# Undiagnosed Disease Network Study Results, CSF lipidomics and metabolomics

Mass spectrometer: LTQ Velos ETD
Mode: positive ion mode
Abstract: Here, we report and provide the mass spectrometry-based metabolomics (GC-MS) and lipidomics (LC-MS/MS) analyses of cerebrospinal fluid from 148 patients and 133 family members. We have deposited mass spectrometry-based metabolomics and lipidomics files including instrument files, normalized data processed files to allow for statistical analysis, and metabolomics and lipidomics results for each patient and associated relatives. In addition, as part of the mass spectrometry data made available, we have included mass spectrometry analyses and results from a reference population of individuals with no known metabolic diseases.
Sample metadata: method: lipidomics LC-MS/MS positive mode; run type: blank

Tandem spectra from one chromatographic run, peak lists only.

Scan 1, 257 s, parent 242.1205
m/z, intensité
80.989, 12
88.028, 5
102.099, 8
108.081, 9
153.018, 8
153.991, 11
164.908, 16
182.020, 15
183.064, 15
185.196, 13
195.991, 7
197.855, 4
199.836, 33
206.884, 12
212.076, 9
214.914, 5
224.127, 100
225.117, 31
228.121, 7

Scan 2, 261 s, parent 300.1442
m/z, intensité
128.027, 9
168.086, 7
169.221, 6
170.885, 5
183.104, 6
189.037, 7
190.179, 5
199.207, 18
200.108, 8
212.101, 5
213.031, 5
215.165, 14
216.103, 5
226.271, 27
226.951, 6
238.067, 6
241.098, 21
242.212, 35
243.293, 9
256.191, 12
258.044, 16
259.138, 18
263.942, 13
264.853, 10
273.746, 7
281.327, 15
282.114, 80
283.272, 100

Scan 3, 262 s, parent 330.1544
m/z, intensité
129.106, 10
129.993, 4
145.192, 11
150.183, 5
186.075, 86
201.893, 5
207.218, 10
215.129, 5
227.258, 6
238.218, 10
244.942, 7
246.125, 4
255.050, 14
256.185, 8
257.007, 6
258.110, 43
266.120, 6
267.161, 9
268.227, 28
270.152, 100
271.146, 18
272.074, 17
272.883, 12
285.321, 8
294.223, 8
295.009, 28
312.232, 63
313.251, 42

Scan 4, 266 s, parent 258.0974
m/z, intensité
81.060, 8
93.099, 12
106.091, 20
109.094, 33
139.173, 20
152.058, 14
159.160, 12
165.128, 13
169.120, 11
172.909, 33
177.904, 9
183.122, 15
185.236, 16
186.022, 26
197.165, 48
198.108, 47
199.038, 96
200.082, 19
202.087, 30
214.060, 17
216.955, 71
219.937, 28
223.008, 55
226.146, 29
230.275, 18
239.029, 10
240.109, 95
241.173, 100

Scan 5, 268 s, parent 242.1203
m/z, intensité
81.075, 58
156.102, 31
156.942, 6
182.073, 65
183.135, 20
188.011, 13
198.216, 26
199.020, 12
200.110, 28
207.072, 10
210.239, 11
211.990, 19
213.194, 5
224.176, 100
225.285, 69

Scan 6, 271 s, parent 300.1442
m/z, intensité
164.035, 6
168.145, 15
199.210, 6
202.038, 13
203.085, 9
207.257, 6
215.025, 11
221.108, 6
224.982, 12
241.086, 35
242.173, 22
244.997, 12
255.280, 9
282.193, 72
283.129, 100

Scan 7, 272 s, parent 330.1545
m/z, intensité
122.079, 8
130.168, 6
145.159, 35
165.006, 15
174.981, 6
186.073, 59
187.131, 30
207.043, 10
211.108, 8
237.175, 7
238.284, 17
245.004, 7
251.078, 8
256.271, 11
257.201, 7
258.160, 18
270.175, 100
270.975, 11
272.225, 19
274.144, 12
277.309, 7
283.285, 6
288.919, 12
295.298, 34
306.880, 7
312.215, 58
313.259, 48
313.998, 13

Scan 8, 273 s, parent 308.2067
m/z, intensité
102.120, 14
129.060, 41
144.054, 6
171.111, 62
176.067, 100
218.145, 67
290.158, 11

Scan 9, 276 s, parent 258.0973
m/z, intensité
95.031, 14
99.087, 5
104.008, 14
131.155, 4
132.136, 5
134.120, 8
155.109, 5
160.133, 5
170.828, 9
182.183, 8
186.106, 16
198.252, 34
199.150, 14
200.010, 26
201.258, 14
212.132, 10
214.099, 10
215.257, 44
216.042, 22
217.025, 18
223.081, 4
231.235, 8
237.970, 9
240.251, 97
241.280, 100
253.295, 5

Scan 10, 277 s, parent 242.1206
m/z, intensité
70.919, 6
81.003, 41
85.119, 8
139.968, 4
148.024, 10
180.084, 23
182.228, 100
183.151, 26
186.200, 9
186.988, 7
197.911, 10
200.020, 24
201.043, 10
206.127, 17
224.213, 89
225.100, 47

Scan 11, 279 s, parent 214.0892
m/z, intensité
95.092, 5
123.142, 8
149.190, 11
152.181, 8
157.178, 7
158.144, 29
168.024, 16
172.885, 59
179.146, 22
196.188, 100
197.154, 42

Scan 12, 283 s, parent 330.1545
m/z, intensité
130.145, 14
145.149, 5
155.068, 4
186.059, 53
187.085, 16
207.136, 25
245.121, 17
248.111, 7
255.207, 8
268.241, 33
270.178, 100
271.015, 27
272.173, 25
284.122, 4
288.948, 18
295.202, 12
312.211, 50
313.200, 32
321.655, 5

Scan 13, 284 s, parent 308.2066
m/z, intensité
102.038, 13
129.087, 48
144.104, 7
171.077, 76
176.079, 100
218.120, 66
290.135, 15
291.098, 5

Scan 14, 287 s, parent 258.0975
m/z, intensité
95.110, 9
100.097, 6
118.110, 9
128.036, 7
140.070, 4
145.143, 5
150.091, 8
156.156, 15
174.221, 12
182.020, 6
183.043, 11
195.180, 10
198.160, 8
198.999, 17
215.948, 8
220.132, 16
221.910, 10
228.205, 4
228.916, 8
230.228, 25
235.144, 6
240.122, 100
241.034, 78
253.235, 8

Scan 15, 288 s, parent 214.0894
m/z, intensité
85.949, 21
98.111, 4
100.118, 7
132.097, 11
155.192, 4
156.078, 22
157.109, 13
158.108, 81
168.190, 5
171.988, 9
172.972, 97
179.200, 35
186.238, 17
196.046, 100

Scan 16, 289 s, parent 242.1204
m/z, intensité
80.993, 20
95.115, 18
114.096, 10
120.048, 7
123.097, 10
140.051, 6
154.022, 9
156.186, 8
157.059, 4
182.085, 68
196.127, 24
196.988, 7
197.956, 6
199.186, 10
200.043, 22
202.925, 7
210.205, 5
212.016, 6
214.170, 24
217.033, 5
224.138, 100
225.142, 34

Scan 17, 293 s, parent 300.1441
m/z, intensité
90.093, 5
115.114, 8
135.176, 4
147.150, 6
171.007, 11
189.073, 8
193.140, 7
207.147, 10
210.110, 7
214.164, 7
214.975, 18
227.061, 7
229.079, 9
232.078, 7
240.091, 9
241.011, 30
242.106, 23
243.103, 11
244.167, 18
245.141, 6
254.261, 8
255.192, 4
257.325, 7
258.977, 20
265.089, 17
282.100, 59
283.248, 100
284.062, 9

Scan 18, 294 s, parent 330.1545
m/z, intensité
145.111, 16
148.080, 14
186.163, 56
207.193, 21
218.103, 7
238.168, 8
245.043, 19
249.185, 8
251.047, 7
253.972, 23
256.284, 15
258.069, 15
259.202, 12
267.219, 16
268.188, 42
269.337, 23
270.214, 100
271.040, 29
272.119, 18
273.094, 12
277.109, 7
286.285, 7
295.152, 9
297.969, 12
311.018, 13
312.360, 75
313.222, 51
314.034, 6

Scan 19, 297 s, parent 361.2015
m/z, intensité
132.146, 7
183.089, 7
185.116, 12
213.092, 11
235.219, 12
246.929, 8
251.278, 12
259.157, 100
269.119, 8
274.874, 10
275.922, 14
287.062, 23
291.356, 8
298.012, 16
300.930, 90
301.903, 54
302.943, 39
305.033, 10
315.204, 7
317.055, 12
317.931, 11
319.166, 10
320.099, 13
323.075, 14
324.940, 26
331.102, 22
343.267, 80
344.219, 31

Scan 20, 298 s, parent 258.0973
m/z, intensité
128.035, 5
151.182, 9
158.927, 5
173.123, 5
184.200, 10
186.141, 5
198.026, 21
198.854, 9
200.027, 20
204.937, 4
214.981, 10
216.033, 25
216.952, 19
217.981, 4
221.877, 6
226.214, 22
230.249, 10
240.131, 42
241.177, 100
252.916, 5
256.059, 7

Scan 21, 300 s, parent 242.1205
m/z, intensité
70.906, 5
81.038, 27
88.108, 6
125.908, 5
137.122, 10
156.036, 4
165.126, 7
168.193, 9
182.199, 84
183.120, 35
184.065, 27
186.139, 7
196.123, 19
199.824, 17
201.063, 6
206.150, 16
207.238, 8
224.098, 100
225.057, 35

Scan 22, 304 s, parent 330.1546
m/z, intensité
130.059, 24
182.170, 7
183.917, 8
186.046, 63
199.178, 26
207.036, 61
210.085, 8
219.280, 8
220.243, 17
225.049, 9
245.050, 27
253.076, 12
254.044, 24
255.192, 14
258.132, 32
267.021, 15
268.252, 36
271.879, 38
274.036, 12
288.100, 8
294.181, 24
295.028, 9
298.030, 17
302.318, 8
308.076, 7
311.078, 16
312.223, 100
313.130, 59

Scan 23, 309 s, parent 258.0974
m/z, intensité
126.157, 8
135.174, 16
143.135, 6
166.187, 10
168.166, 12
168.964, 8
175.994, 15
188.179, 8
196.081, 9
198.160, 37
199.010, 78
200.031, 28
212.176, 49
214.163, 40
214.936, 5
216.015, 46
216.977, 62
217.993, 7
220.153, 8
234.032, 5
239.040, 24
241.106, 100
253.090, 5

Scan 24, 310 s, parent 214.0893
m/z, intensité
71.969, 11
98.931, 17
116.936, 10
140.154, 9
150.104, 11
153.919, 8
156.067, 28
157.150, 21
158.030, 89
173.047, 35
174.002, 8
178.029, 11
179.201, 12
196.121, 45
197.115, 100

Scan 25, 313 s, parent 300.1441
m/z, intensité
125.074, 5
168.069, 15
199.000, 16
207.181, 5
214.275, 8
225.200, 12
232.824, 10
240.113, 13
241.127, 37
242.189, 22
257.989, 7
259.107, 8
264.083, 9
265.113, 19
282.065, 50
283.180, 100
284.243, 11

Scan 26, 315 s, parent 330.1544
m/z, intensité
130.105, 8
148.129, 7
153.097, 5
186.002, 45
186.988, 12
207.161, 16
213.160, 12
245.074, 24
246.052, 7
249.104, 7
254.047, 6
255.074, 7
256.234, 25
258.113, 14
268.164, 20
270.241, 100
272.201, 12
274.094, 11
286.202, 5
288.130, 14
289.068, 7
294.287, 15
295.253, 5
298.076, 10
312.352, 56
313.207, 30
319.212, 6
327.911, 6

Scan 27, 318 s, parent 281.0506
m/z, intensité
123.100, 4
139.100, 4
149.069, 9
150.152, 11
165.200, 5
185.166, 6
189.223, 6
191.136, 6
194.973, 5
205.103, 16
206.043, 33
207.158, 100
220.996, 18
223.004, 5
235.282, 5
237.062, 9
245.241, 17
263.097, 98
264.307, 6

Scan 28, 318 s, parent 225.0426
m/z, intensité
166.957, 40
208.032, 5
209.029, 100
211.008, 13

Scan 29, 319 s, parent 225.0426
m/z, intensité
207.190, 14
208.069, 5
209.021, 100
210.961, 14

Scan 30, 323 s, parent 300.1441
m/z, intensité
128.171, 7
190.098, 6
211.014, 9
221.105, 6
227.180, 7
237.288, 5
239.044, 8
239.898, 13
241.058, 43
242.086, 4
255.283, 8
264.169, 7
265.105, 12
282.242, 50
283.229, 100
284.160, 44

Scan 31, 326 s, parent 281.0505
m/z, intensité
104.993, 1
109.101, 1
144.062, 1
149.022, 1
183.224, 1
194.926, 1
212.935, 1
244.015, 1
248.983, 1
254.945, 2
265.019, 2
281.051, 100

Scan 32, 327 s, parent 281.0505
m/z, intensité
105.024, 8
137.172, 4
139.177, 6
149.115, 10
150.011, 7
151.047, 9
155.108, 5
157.181, 5
169.188, 10
181.129, 8
189.116, 4
196.983, 8
205.093, 18
206.202, 43
207.049, 100
220.977, 19
222.105, 5
223.063, 12
235.180, 9
237.155, 8
239.178, 8
263.179, 93
264.245, 12

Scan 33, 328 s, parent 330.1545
m/z, intensité
141.062, 5
145.189, 9
155.098, 6
184.161, 5
185.910, 79
207.091, 16
226.262, 5
229.134, 8
238.280, 20
244.988, 29
247.838, 8
254.081, 7
258.220, 10
259.107, 6
267.204, 13
268.308, 39
270.210, 100
270.882, 18
272.085, 22
273.005, 14
274.328, 7
286.059, 5
288.890, 9
293.886, 5
295.052, 5
311.343, 16
312.243, 42
313.057, 37

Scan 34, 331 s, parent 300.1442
m/z, intensité
80.922, 7
124.058, 5
168.130, 21
169.041, 6
171.116, 5
174.100, 8
183.192, 5
195.236, 11
199.101, 5
212.193, 5
215.051, 20
226.186, 7
227.290, 13
229.190, 10
240.172, 31
240.906, 16
242.026, 19
247.058, 5
254.141, 7
255.268, 4
258.031, 14
258.976, 5
263.843, 5
272.241, 11
282.229, 100
283.245, 68

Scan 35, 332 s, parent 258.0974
m/z, intensité
90.086, 9
118.047, 11
124.101, 14
131.088, 5
133.099, 7
146.125, 7
156.039, 7
167.215, 13
167.949, 6
172.972, 10
180.966, 5
198.135, 37
198.796, 7
200.087, 7
201.252, 4
211.270, 6
215.130, 11
216.016, 10
222.163, 17
226.203, 14
228.264, 17
230.067, 19
231.123, 22
235.051, 11
236.174, 11
240.161, 78
241.164, 100
249.236, 17

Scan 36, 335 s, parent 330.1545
m/z, intensité
130.115, 7
148.108, 5
185.111, 7
186.063, 28
207.124, 18
210.238, 4
211.065, 6
213.182, 6
217.115, 4
227.134, 5
244.950, 9
251.201, 4
255.255, 11
256.305, 10
258.209, 10
268.284, 24
269.248, 14
270.268, 100
271.215, 5
273.097, 7
274.188, 4
288.325, 7
293.968, 9
295.033, 8
312.335, 40
313.281, 15

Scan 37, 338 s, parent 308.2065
m/z, intensité
102.086, 14
129.047, 46
144.101, 6
171.109, 56
176.093, 100
218.120, 69
290.216, 9

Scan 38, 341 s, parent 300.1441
m/z, intensité
128.136, 10
154.034, 12
157.171, 5
165.039, 7
168.147, 14
169.044, 11
173.191, 8
194.157, 8
199.108, 7
215.110, 9
226.276, 17
232.035, 8
236.213, 15
238.125, 8
240.068, 25
241.120, 46
242.134, 8
244.123, 7
254.211, 22
255.301, 7
258.017, 14
258.778, 21
264.155, 7
265.105, 11
282.271, 95
283.260, 100
290.945, 6

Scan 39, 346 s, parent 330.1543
m/z, intensité
145.135, 9
146.103, 7
148.036, 4
165.217, 5
186.014, 48
207.148, 15
213.214, 7
227.225, 10
238.216, 8
245.015, 16
251.769, 6
253.185, 6
254.042, 12
258.178, 8
268.275, 29
270.184, 100
270.933, 13
272.008, 9
273.167, 6
274.149, 7
285.143, 4
288.012, 4
294.176, 5
295.095, 4
309.336, 4
311.228, 9
312.210, 39
313.238, 41

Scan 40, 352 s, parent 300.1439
m/z, intensité
99.118, 5
105.998, 10
141.934, 6
179.166, 9
185.075, 5
188.061, 12
199.020, 13
200.173, 13
205.262, 10
214.942, 10
219.184, 11
237.170, 13
240.150, 26
240.927, 31
242.035, 22
244.019, 14
245.238, 11
250.150, 6
253.199, 11
254.289, 20
258.083, 15
259.055, 24
259.917, 13
263.087, 9
264.205, 25
279.833, 33
282.088, 100
283.228, 79

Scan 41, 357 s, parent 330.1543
m/z, intensité
72.973, 5
95.089, 7
139.162, 8
145.089, 8
186.079, 45
195.198, 7
207.088, 6
211.212, 6
237.151, 7
245.073, 11
247.243, 6
252.967, 5
254.001, 5
255.263, 7
256.280, 18
258.149, 11
262.290, 5
267.035, 5
268.219, 24
270.227, 100
271.132, 5
272.078, 18
274.021, 10
285.174, 6
298.182, 5
312.288, 31
313.276, 24

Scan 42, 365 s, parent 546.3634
m/z, intensité
131.082, 5
175.061, 31
219.065, 40
227.073, 14
235.042, 12
263.056, 11
271.176, 5
279.022, 4
319.157, 40
339.129, 5
363.187, 43
383.208, 25
407.189, 20
427.287, 7
449.241, 5
451.277, 7
467.314, 6
469.189, 5
486.098, 5
493.312, 7
529.277, 100
537.799, 6

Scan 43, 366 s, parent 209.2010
m/z, intensité
100.125, 7
121.005, 6
139.122, 21
148.968, 88
153.072, 6
165.897, 5
167.133, 46
182.206, 28
190.016, 8
191.065, 100

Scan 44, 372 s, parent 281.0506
m/z, intensité
109.145, 8
123.136, 6
137.177, 4
149.164, 6
150.080, 11
151.129, 6
204.926, 25
206.017, 30
207.070, 54
221.169, 9
223.146, 4
235.254, 11
245.217, 16
263.152, 100
264.272, 7
267.215, 6

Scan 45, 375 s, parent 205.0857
m/z, intensité
108.995, 23
112.132, 4
119.016, 26
133.031, 14
135.011, 12
137.026, 100
147.047, 64
158.978, 5
161.063, 10
163.042, 49
165.057, 9
205.089, 76

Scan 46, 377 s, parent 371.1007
m/z, intensité
149.045, 8
266.999, 93
268.263, 7
268.979, 4
281.051, 13
285.010, 100
299.061, 6
339.038, 5
355.070, 98

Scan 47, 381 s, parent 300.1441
m/z, intensité
136.064, 4
168.113, 6
171.192, 5
186.999, 5
199.115, 8
216.196, 4
239.941, 40
240.990, 19
241.967, 5
245.020, 6
258.247, 5
259.055, 5
264.177, 14
282.151, 42
283.195, 44
284.110, 100

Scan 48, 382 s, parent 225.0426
m/z, intensité
105.033, 5
165.054, 4
166.957, 38
209.029, 100
211.008, 13

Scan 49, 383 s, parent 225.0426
m/z, intensité
207.204, 21
208.166, 6
209.057, 100
210.949, 12

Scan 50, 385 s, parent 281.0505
m/z, intensité
125.095, 6
147.017, 5
149.138, 10
150.906, 27
169.219, 7
179.011, 8
181.154, 8
205.217, 24
206.173, 68
207.051, 100
221.058, 19
223.247, 10
227.214, 14
235.027, 7
240.931, 4
245.052, 30
265.139, 38
266.798, 28
269.031, 8

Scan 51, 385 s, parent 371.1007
m/z, intensité
149.045, 7
266.999, 92
268.978, 5
281.051, 13
285.010, 100
299.062, 6
339.040, 4
355.070, 99
